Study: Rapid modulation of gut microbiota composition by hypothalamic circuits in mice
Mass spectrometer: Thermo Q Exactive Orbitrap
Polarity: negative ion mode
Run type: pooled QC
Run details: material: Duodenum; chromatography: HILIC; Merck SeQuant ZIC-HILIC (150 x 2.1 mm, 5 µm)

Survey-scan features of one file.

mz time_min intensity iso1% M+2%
125.9301 1.40 1.1e6 - -
133.0154 1.40 5.9e5 - -
465.3046 1.45 1.7e7 - -
190.0552 1.45 8.7e6 - -
451.2701 1.45 2.2e6 29 -
132.8691 1.45 1.1e6 - -
235.0649 1.45 6.5e5 - -
112.9870 1.51 8.9e7 2 -
135.9722 1.51 5.2e7 - -
206.0135 1.51 1.4e7 - -
453.2855 1.51 8.4e6 27 -
68.9958 1.51 5.0e6 - -
135.0311 1.51 3.6e6 - -
86.0002 1.51 2.8e6 - -
89.0226 1.51 2.7e6 - -
137.9680 1.51 2.2e6 16 -
407.2801 1.51 2.1e6 - -
91.0293 1.51 1.9e6 - -
296.9813 1.51 1.2e6 - -
158.9921 1.51 5.9e5 - -
385.2233 1.56 1.2e7 - -
273.0200 1.56 1.2e7 - -
131.0362 1.56 2.5e6 - -
147.0675 1.56 1.3e6 - -
129.0207 1.56 1.2e6 - -
188.9504 1.56 1.1e6 - -
103.0411 1.56 6.6e5 - -
253.0176 1.62 9.1e5 - -
363.0180 1.62 7.3e5 - -
115.0413 1.62 7.2e5 - -
162.0241 1.62 6.5e5 - -
736.5204 1.62 6.3e5 - -
321.0441 1.67 1.9e7 15 4
337.0388 1.67 6.6e6 15 4
91.0016 1.67 6.7e5 - -
218.1039 1.72 1.6e7 - -
281.0989 1.72 3.9e6 - -
254.0801 1.72 3.5e6 - -
163.0259 1.72 1.8e6 - -
333.0074 1.72 1.3e6 - -
256.0771 1.72 1.0e6 - -
207.0516 1.72 9.8e5 - -
464.3015 1.72 7.7e5 - -
115.0050 1.78 1.9e6 - -
259.1296 1.83 1.8e6 - -
192.0344 1.83 6.2e5 - -
111.0213 1.89 4.7e6 - -
201.0887 1.89 3.5e6 - -
301.0150 1.89 2.6e6 - -
119.0247 1.89 1.7e6 - -
178.8813 1.89 1.6e6 - -
160.8430 1.89 1.1e6 - -
162.8401 1.89 9.7e5 - -
482.2939 1.89 7.4e5 31 -
462.2856 1.89 7.0e5 - -
180.8798 1.89 6.4e5 - -
478.2626 1.89 6.2e5 - -
118.0239 1.94 9.3e6 - -
86.0001 1.94 1.4e6 - -
91.0043 2.05 8.1e7 3 -
241.0124 2.05 5.7e7 8 31
173.0100 2.05 2.9e7 6 1
219.0151 2.05 2.0e7 8 11
142.9997 2.05 1.5e7 6 -
268.0308 2.05 1.5e7 7 2
205.0359 2.05 1.3e7 7 -
295.0670 2.05 1.3e7 10 -
251.0408 2.05 1.0e7 9 -
263.0405 2.05 7.2e6 10 -
319.0282 2.05 4.0e6 11 -
208.9863 2.05 3.0e6 - -
129.0206 2.05 2.7e6 6 -
112.9891 2.05 2.4e6 - -
99.0097 2.05 2.3e6 5 -
145.0153 2.05 2.2e6 - -
236.0050 2.05 2.1e6 7 -
323.0619 2.05 1.7e6 - -
332.9785 2.05 1.6e6 - -
264.0180 2.05 1.6e6 - -
111.0100 2.05 1.1e6 - -
210.9836 2.05 1.1e6 - -
334.9754 2.05 8.3e5 - -
85.0299 2.05 6.1e5 - -
126.9541 2.10 1.4e6 - -
116.0365 2.10 1.3e6 - -
161.0466 2.21 2.5e6 - -
778.5712 2.21 6.8e5 - -
188.0030 2.27 5.9e5 - -
817.5030 2.32 6.3e5 46 -
115.0049 2.38 3.6e7 4 1
89.0250 2.38 1.6e7 - -
231.0149 2.38 9.0e6 7 -
160.0626 2.38 4.5e6 5 -
71.0139 2.38 2.8e6 - -
161.0102 2.38 1.1e6 - -
132.8691 2.38 8.6e5 - -
196.9768 2.43 3.8e6 - -
387.2023 2.43 1.2e6 22 -
429.2129 2.43 8.2e5 22 -
179.0358 2.43 6.3e5 - -
87.0093 2.49 3.8e6 5 -
343.1625 2.54 1.2e6 - -
406.1581 2.54 1.1e6 17 -
61.9883 2.60 8.9e6 - -
126.9372 2.60 4.2e6 2 70
117.0206 2.60 2.7e6 - -
80.9752 2.60 1.8e6 - -
510.2525 2.60 1.8e6 29 -
415.1973 2.60 1.4e6 19 -
319.0970 2.60 1.3e6 - -
494.2576 2.60 1.1e6 27 -
392.1385 2.60 1.0e6 20 -
393.0651 2.60 8.1e5 24 -
226.9969 2.60 8.1e5 - -
197.0230 2.60 7.9e5 - -
515.2679 2.60 7.6e5 32 -
133.0155 2.60 6.4e5 - -
83.0255 2.60 5.8e5 - -
496.2735 2.65 1.3e7 27 2
273.0073 2.65 8.7e6 11 5
187.0732 2.65 1.7e6 - -
242.9969 2.65 1.6e6 - -
68.9958 2.65 1.2e6 - -
364.1800 2.65 8.2e5 18 -
223.0497 2.65 5.8e5 - -
250.0681 2.65 5.5e5 - -
132.9930 2.71 7.5e5 - -
128.0366 2.76 1.4e7 6 -
464.3015 2.76 2.0e6 28 -
182.0467 2.82 1.2e6 10 -
160.0449 2.87 1.8e7 - -
344.0398 2.87 8.6e5 - -
481.2075 2.93 2.0e6 27 -
164.0520 2.93 1.2e6 - -
162.0407 2.93 7.6e5 - -
245.0125 2.93 6.7e5 - -
119.0362 2.93 6.2e5 - -
110.9771 2.98 7.8e6 - -
231.0989 2.98 6.5e5 - -
159.0309 2.98 6.1e5 - -
91.0015 2.98 5.8e5 - -
126.9063 3.04 2.0e7 - -
206.0464 3.04 9.8e6 10 -
242.0228 3.04 1.9e6 9 30
269.0411 3.04 1.2e6 - -
512.2690 3.09 4.1e7 29 3
162.8402 3.25 1.4e6 - -
160.8431 3.25 1.4e6 - -
86.0001 3.25 1.3e6 - -
496.2735 3.31 1.5e7 28 -
89.0251 3.31 8.0e6 - -
245.9843 3.31 4.6e6 - -
80.9753 3.31 4.0e6 - -
126.9372 3.31 3.9e6 2 63
103.0047 3.31 2.4e6 3 -
510.2526 3.31 2.0e6 31 -
498.2531 3.31 1.8e6 26 -
82.9724 3.31 1.7e6 - -
218.9657 3.31 1.1e6 - -
134.8959 3.31 8.2e5 - -
133.0155 3.31 7.1e5 - -
189.0413 3.36 5.5e6 8 -
381.1014 3.36 2.9e6 22 -
365.0703 3.36 1.8e6 20 -
194.0465 3.36 1.7e6 - -
199.0731 3.36 1.6e6 11 -
296.9815 3.36 1.0e6 - -
226.9969 3.36 9.3e5 9 -
375.1662 3.36 6.5e5 22 -
91.0043 3.42 8.1e7 - -
86.0001 3.42 1.3e6 - -
188.0573 3.47 2.0e7 7 1
68.9958 3.47 1.2e6 - -
61.9883 3.52 7.9e6 - -
146.0471 3.52 5.5e6 5 -
195.0517 3.52 3.4e6 5 -
185.0230 3.52 1.7e6 5 30
212.0418 3.52 1.6e6 7 -
132.8691 3.52 1.1e6 - -
209.0421 3.52 1.0e6 - -
149.0466 3.52 1.0e6 5 -
132.9930 3.52 8.0e5 - -
251.0521 3.52 7.4e5 9 -
351.0691 3.63 9.4e5 16 11
92.0077 3.74 1.9e6 - -
146.0293 3.74 1.8e6 11 5
132.8691 3.74 1.2e6 - -
68.9958 3.74 1.1e6 - -
134.8662 3.74 6.9e5 - -
91.0014 3.80 6.4e5 - -
498.2898 3.90 4.2e7 28 3
61.9883 3.90 1.7e6 - -
132.9930 3.90 8.4e5 - -
91.0043 4.01 8.2e7 0 -
89.0249 4.01 4.0e6 - -
92.0076 4.01 2.0e6 - -
512.2687 4.07 2.3e7 28 2
61.9882 4.07 2.1e6 - -
135.9721 4.23 9.2e5 - -
80.9752 4.28 6.3e5 - -
